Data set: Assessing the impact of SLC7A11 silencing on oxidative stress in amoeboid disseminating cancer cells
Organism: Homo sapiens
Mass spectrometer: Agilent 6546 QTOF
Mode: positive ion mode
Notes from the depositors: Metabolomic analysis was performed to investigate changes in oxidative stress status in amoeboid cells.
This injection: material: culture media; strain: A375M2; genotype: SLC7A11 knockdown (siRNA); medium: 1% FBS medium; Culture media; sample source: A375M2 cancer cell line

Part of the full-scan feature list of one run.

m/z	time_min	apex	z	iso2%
564.774	2.85	8.8e3	1	36
111.009	2.85	6.6e3	-	-
108.961	2.87	5.0e4	-	-
350.866	2.87	1.0e4	-	-
572.832	2.87	7.3e3	-	-
299.038	2.89	1.9e4	-	-
130.085	2.89	1.3e4	-	-
220.873	2.90	3.7e4	-	-
600.280	2.90	2.4e4	-	-
204.895	2.90	2.4e4	-	-
350.830	2.90	1.8e4	-	-
334.852	2.90	1.8e4	-	-
160.906	2.90	1.2e4	-	-
176.883	2.90	1.2e4	-	-
185.059	2.90	1.0e4	-	-
318.875	2.90	9.8e3	-	-
464.809	2.90	6.7e3	-	-
136.921	2.92	9.5e3	-	-
288.860	2.92	7.9e3	-	-
147.112	2.92	6.5e3	-	-
300.833	2.94	2.2e4	-	-
368.820	2.94	1.7e4	-	-
226.889	2.94	1.2e4	-	-
294.876	2.94	9.0e3	-	-
352.843	2.94	8.2e3	-	-
306.850	2.95	3.2e4	-	-
378.828	2.95	6.8e3	-	-
384.844	2.97	7.6e3	-	-
242.916	2.97	7.3e3	-	-
406.828	2.97	6.8e3	-	-
264.897	2.99	1.8e4	-	-
286.879	2.99	1.4e4	-	-
326.868	2.99	6.6e3	-	-
263.145	3.00	4.5e4	-	-
221.123	3.00	1.2e4	-	-
348.849	3.00	7.2e3	-	-
186.911	3.02	2.4e4	-	-
226.950	3.02	2.2e4	-	-
164.929	3.02	1.4e4	-	-
288.920	3.02	9.7e3	-	-
216.921	3.04	9.5e3	-	-
614.296	3.15	1.6e4	1	-
200.039	3.15	8.6e3	-	-
219.082	3.17	4.2e4	1	-
280.090	3.17	2.6e4	-	-
221.017	3.17	1.1e4	-	-
359.089	3.17	1.1e4	-	-
197.100	3.17	7.8e3	-	-
283.068	3.19	3.7e4	1	-
164.028	3.19	2.5e4	-	-
104.991	3.19	7.8e3	-	-
219.025	3.20	7.0e3	-	-
261.087	3.22	2.0e4	1	5
175.118	3.22	1.4e4	-	-
169.057	3.22	8.2e3	-	-
383.114	3.24	3.5e4	-	-
205.067	3.27	1.6e4	1	-
140.067	3.30	2.7e4	1	-
214.005	3.30	6.6e3	-	-
685.278	3.32	3.7e4	1	9
263.145	3.32	1.9e4	1	5
510.195	3.32	1.8e4	1	8
707.260	3.32	1.4e4	1	14
137.070	3.37	2.0e4	1	-
102.091	3.39	1.3e4	1	-
126.036	3.39	1.3e4	-	-
103.038	3.39	1.1e4	-	-
113.029	3.40	4.1e4	1	5
265.110	3.40	2.3e4	1	8
203.014	3.40	1.4e4	-	-
306.060	3.40	1.3e4	1	-
112.021	3.40	1.3e4	-	-
164.029	3.40	8.4e3	-	-
224.084	3.40	7.8e3	-	-
328.042	3.42	1.3e4	1	-
129.065	3.45	1.2e4	-	-
825.242	3.45	6.6e3	1	60
767.285	3.47	3.9e4	1	14
136.047	3.47	2.6e4	-	-
570.220	3.47	2.0e4	1	-
176.091	3.47	1.8e4	-	-
789.267	3.47	1.5e4	1	15
154.058	3.49	2.4e4	-	-
191.039	3.49	2.1e4	-	-
256.819	3.49	7.8e3	-	-
160.096	3.49	7.5e3	-	-
244.078	3.50	9.4e3	-	-
138.053	3.50	8.5e3	-	-
160.034	3.50	7.6e3	-	-
298.099	3.52	3.5e4	1	-
342.063	3.52	2.9e4	-	-
320.081	3.52	2.1e4	-	-
147.076	3.52	1.2e4	-	-
276.117	3.52	8.7e3	-	-
357.248	3.52	8.4e3	-	-
158.996	3.52	6.4e3	-	-
301.055	3.54	4.5e4	-	-
496.042	3.54	4.5e4	-	-
518.024	3.54	3.3e4	-	-
352.061	3.54	1.9e4	-	-
468.046	3.54	1.1e4	-	-
512.103	3.55	4.7e4	-	-
110.070	3.55	4.2e4	-	-
144.101	3.55	3.1e4	-	-
141.065	3.55	3.0e4	-	-
170.117	3.55	1.9e4	-	-
101.016	3.55	1.1e4	-	-
123.054	3.55	1.0e4	-	-
233.152	3.55	8.6e3	-	-
264.052	3.55	8.6e3	-	-
543.130	3.55	6.7e3	-	-
344.103	3.57	5.3e4	1	5
110.071	3.57	4.2e4	-	-
167.092	3.57	4.1e4	-	-
472.111	3.57	3.9e4	1	14
112.050	3.57	3.1e4	-	-
291.067	3.57	2.6e4	1	-
206.051	3.57	2.3e4	-	-
281.123	3.57	1.8e4	-	-
156.076	3.57	1.7e4	-	-
224.062	3.57	1.7e4	-	-
139.097	3.57	1.5e4	-	-
155.081	3.57	1.4e4	-	-
160.132	3.57	1.2e4	-	-
171.075	3.57	1.2e4	-	-
440.139	3.57	1.1e4	-	-
568.181	3.57	1.1e4	-	-
352.159	3.57	9.1e3	-	-
158.117	3.57	8.9e3	-	-
258.143	3.57	8.8e3	-	-
112.075	3.57	8.6e3	-	-
181.059	3.57	8.5e3	-	-
143.081	3.57	8.5e3	-	-
259.094	3.57	8.1e3	-	-
260.061	3.57	7.7e3	-	-
185.037	3.57	7.2e3	-	-
127.122	3.57	7.0e3	-	-
244.164	3.57	6.7e3	-	-
100.075	3.57	6.7e3	-	-
132.065	3.57	6.7e3	-	-
308.082	3.57	6.6e3	-	-
107.060	3.57	6.4e3	-	-
361.080	3.59	4.2e4	1	12
412.086	3.59	3.9e4	1	-
679.188	3.59	2.1e4	1	13
238.023	3.59	2.0e4	-	-
165.025	3.59	1.9e4	-	-
204.122	3.59	1.9e4	-	-
559.140	3.59	1.5e4	1	-
246.045	3.59	1.2e4	-	-
318.078	3.59	1.2e4	-	-
233.057	3.59	1.0e4	-	-
136.075	3.59	8.3e3	-	-
235.118	3.59	6.5e3	-	-
231.042	3.60	2.7e4	1	-
102.054	3.60	1.8e4	-	-
133.053	3.60	1.1e4	-	-
473.095	3.60	8.1e3	-	-
118.016	3.60	6.6e3	-	-
131.993	3.60	6.5e3	-	-
180.035	3.62	5.2e4	-	-
134.048	3.62	1.8e4	-	-
294.067	3.62	1.0e4	-	-
1444.042	3.62	7.6e3	-	-
1650.429	3.62	6.8e3	1	-
311.093	3.64	3.3e4	1	7
1237.819	3.64	2.3e4	2	-
142.031	3.64	1.7e4	-	-
1546.396	3.64	1.3e4	2	-
248.061	3.64	1.2e4	-	-
427.090	3.64	9.6e3	-	-
309.077	3.64	9.2e3	-	-
541.128	3.65	2.2e4	-	-
199.070	3.65	1.5e4	-	-
1236.317	3.65	1.1e4	-	-
1240.318	3.65	9.2e3	1	-
153.065	3.65	6.8e3	-	-
1557.386	3.65	6.7e3	2	-
227.138	3.65	6.5e3	-	-
181.096	3.67	3.2e4	1	-
1248.309	3.67	1.7e4	2	-
781.215	3.67	1.6e4	1	15
126.054	3.67	1.6e4	-	-
616.159	3.67	1.1e4	1	-
254.148	3.67	8.5e3	-	-
102.091	3.67	7.8e3	-	-
1258.295	3.67	7.2e3	-	-
1259.300	3.69	4.5e4	1	32
314.206	3.69	4.0e4	1	-
229.153	3.69	2.0e4	-	-
1275.267	3.69	1.1e4	1	36
1259.801	3.69	1.0e4	1	-
890.314	3.69	9.1e3	1	-
1270.292	3.69	7.9e3	2	-
640.144	3.70	2.9e4	-	-
1281.281	3.70	2.5e4	1	26
204.133	3.70	1.6e4	-	-
286.174	3.70	9.0e3	-	-
239.104	3.70	8.8e3	-	-
241.117	3.70	8.6e3	-	-
1297.246	3.70	6.6e3	1	44
192.031	3.72	2.5e4	1	-
1303.264	3.72	1.1e4	1	44
105.000	3.72	8.1e3	-	-
803.197	3.72	7.1e3	1	-
679.093	3.74	2.4e4	1	20
300.190	3.74	6.6e3	-	-
214.013	3.75	2.4e4	1	-
701.074	3.75	1.6e4	1	17
262.127	3.75	1.5e4	-	-
267.143	3.75	7.9e3	-	-
707.089	3.79	2.3e4	1	15
235.995	3.79	1.4e4	1	-
192.006	3.79	6.9e3	-	-
257.977	3.80	3.2e4	1	7
118.086	3.80	2.9e4	-	-
158.018	3.80	1.0e4	-	-
723.056	3.82	1.1e4	1	19
169.057	3.82	7.6e3	-	-
729.072	3.84	9.3e3	1	25
216.053	3.84	8.2e3	-	-
387.103	3.85	1.0e4	-	-
418.175	3.85	9.7e3	1	18
390.189	3.85	9.6e3	-	-
412.171	3.85	8.8e3	1	-
295.092	3.87	4.4e4	1	-
176.038	3.87	2.5e4	1	-
257.133	3.87	1.8e4	1	-
434.152	3.87	1.7e4	1	-
383.114	3.87	1.7e4	1	-
279.115	3.87	1.3e4	-	-
191.039	3.87	7.3e3	-	-
160.061	3.87	6.5e3	-	-
156.032	3.89	2.9e4	-	-
431.066	3.89	2.2e4	1	-
219.025	3.89	1.8e4	1	11
270.024	3.89	1.8e4	1	-
212.973	3.89	8.4e3	-	-
175.118	3.89	6.9e3	-	-
142.017	3.89	6.7e3	-	-
140.067	3.90	1.0e4	-	-
353.051	3.90	8.2e3	-	-
409.084	3.90	7.8e3	1	-
204.055	3.92	1.2e4	-	-
333.008	3.92	1.1e4	-	-
104.106	3.97	3.1e4	-	-
144.047	3.97	2.5e4	-	-
292.006	3.97	1.0e4	-	-
427.980	3.97	7.5e3	-	-
123.074	4.02	6.8e3	-	-
158.962	4.04	1.0e4	-	-
126.127	4.07	6.8e3	-	-
922.004	4.12	6.9e3	-	-
218.938	4.14	6.8e3	-	-
100.021	4.15	3.8e4	-	-
146.026	4.15	3.6e4	-	-
257.977	4.15	1.8e4	-	-
199.106	4.17	4.0e4	1	-
128.985	4.17	2.9e4	-	-
310.107	4.17	1.9e4	1	-
116.070	4.17	1.2e4	-	-
110.974	4.17	1.0e4	-	-
192.032	4.17	9.9e3	-	-
366.085	4.17	9.4e3	-	-
277.114	4.17	9.3e3	-	-
424.097	4.17	9.1e3	-	-
344.104	4.17	6.9e3	-	-
219.016	4.17	6.7e3	-	-
707.089	4.17	6.5e3	-	-
286.174	4.19	3.9e4	1	-
258.143	4.19	3.8e4	1	-
254.149	4.19	2.1e4	-	-
362.194	4.19	1.8e4	-	-
569.180	4.19	1.6e4	-	-
685.109	4.19	1.6e4	-	-
143.081	4.19	1.5e4	-	-
236.997	4.19	1.4e4	-	-
147.112	4.19	1.4e4	-	-
352.159	4.19	1.3e4	-	-
543.310	4.19	1.3e4	-	-
934.275	4.19	1.2e4	-	-
167.092	4.19	1.2e4	-	-
227.138	4.19	1.2e4	-	-
112.050	4.19	1.1e4	-	-
502.131	4.19	1.1e4	-	-
262.127	4.19	1.0e4	-	-
102.091	4.19	9.6e3	-	-
112.075	4.19	9.6e3	-	-
110.095	4.19	9.0e3	-	-
508.147	4.19	9.0e3	-	-
623.132	4.19	7.5e3	-	-
167.117	4.19	7.2e3	-	-
928.261	4.19	6.5e3	-	-
890.314	4.20	5.3e4	1	18
235.117	4.20	3.4e4	1	20
204.122	4.20	2.5e4	-	-
679.188	4.20	1.4e4	-	-
912.293	4.20	1.3e4	-	-
199.070	4.20	1.2e4	-	-
559.138	4.20	9.9e3	-	-
136.075	4.20	7.4e3	-	-
274.090	4.20	6.6e3	-	-
150.055	4.22	2.8e4	-	-
1259.299	4.24	4.5e4	1	32
104.052	4.24	4.2e4	1	11
1237.818	4.24	1.4e4	1	-
1236.316	4.24	1.1e4	-	-
110.034	4.24	6.7e3	-	-
361.079	4.25	5.2e4	1	11
182.051	4.25	4.3e4	-	-
311.093	4.25	4.2e4	1	-
412.086	4.25	3.8e4	1	9
541.128	4.25	3.8e4	1	12
180.035	4.25	3.7e4	-	-
231.042	4.25	2.9e4	-	-
229.153	4.25	2.4e4	1	-
238.023	4.25	2.3e4	-	-
640.143	4.25	2.0e4	-	-
1248.308	4.25	1.4e4	-	-
1281.280	4.25	1.3e4	-	-
1275.263	4.25	1.1e4	-	-
423.006	4.25	1.1e4	-	-
142.031	4.25	1.0e4	-	-
472.111	4.25	9.5e3	-	-
133.052	4.25	9.3e3	-	-
616.159	4.25	8.8e3	1	-
105.000	4.25	8.7e3	-	-
849.135	4.25	7.6e3	-	-
1259.797	4.25	7.0e3	-	-
233.057	4.25	6.9e3	-	-
361.094	4.25	6.9e3	-	-
107.072	4.27	4.2e4	-	-
489.063	4.27	3.9e4	1	-
105.044	4.27	3.3e4	1	-
137.046	4.27	3.2e4	-	-
781.214	4.27	2.4e4	1	20
122.059	4.27	2.4e4	-	-
360.021	4.27	2.2e4	-	-
215.015	4.27	2.1e4	-	-
153.081	4.27	1.9e4	-	-
108.044	4.27	1.8e4	-	-
473.089	4.27	1.5e4	1	-
109.051	4.27	1.3e4	-	-
344.044	4.27	1.0e4	-	-
246.045	4.27	1.0e4	-	-
165.025	4.27	9.9e3	-	-
248.061	4.27	9.7e3	-	-
871.115	4.27	8.7e3	-	-
309.077	4.27	8.0e3	-	-
384.091	4.27	6.7e3	-	-
204.133	4.29	4.4e4	1	-
329.059	4.29	2.6e4	2	-
685.107	4.29	1.9e4	1	-
679.091	4.29	1.8e4	1	24
158.128	4.29	1.2e4	-	-
110.070	4.29	1.1e4	-	-
202.179	4.29	1.1e4	-	-
701.074	4.29	1.1e4	-	-
803.194	4.29	6.9e3	-	-
281.060	4.30	2.8e4	1	22
245.148	4.30	1.4e4	1	-
301.031	4.30	1.0e4	-	-
267.005	4.30	9.4e3	-	-
138.065	4.30	8.3e3	-	-
348.032	4.30	7.9e3	-	-
707.088	4.30	7.4e3	-	-
121.028	4.30	7.1e3	-	-
251.032	4.32	3.7e4	1	-
313.010	4.32	2.2e4	1	17
539.144	4.32	1.9e4	1	-
251.068	4.32	1.7e4	-	-
442.052	4.32	1.6e4	1	-
459.012	4.32	1.5e4	1	-
295.032	4.32	1.5e4	-	-
304.185	4.32	1.4e4	1	-
273.050	4.32	1.3e4	-	-
213.544	4.32	1.0e4	-	-
253.065	4.32	1.0e4	-	-
343.959	4.32	9.0e3	-	-
418.057	4.32	9.0e3	-	-
430.072	4.32	8.7e3	-	-
289.049	4.32	6.7e3	-	-
473.000	4.32	6.4e3	-	-
189.050	4.34	2.6e4	1	16
235.055	4.34	2.4e4	1	21
432.084	4.34	1.5e4	1	26
464.027	4.34	1.4e4	-	-
205.027	4.34	8.3e3	-	-
599.084	4.34	8.3e3	-	-
106.013	4.34	7.7e3	-	-
313.149	4.34	7.5e3	-	-
158.091	4.35	3.3e4	-	-
470.043	4.35	3.0e4	1	-
476.060	4.35	2.4e4	1	-
241.153	4.35	2.3e4	1	-
621.066	4.35	2.0e4	1	-
327.065	4.35	1.9e4	1	-
540.072	4.35	1.5e4	-	-
124.024	4.35	1.3e4	-	-
112.086	4.35	1.1e4	-	-
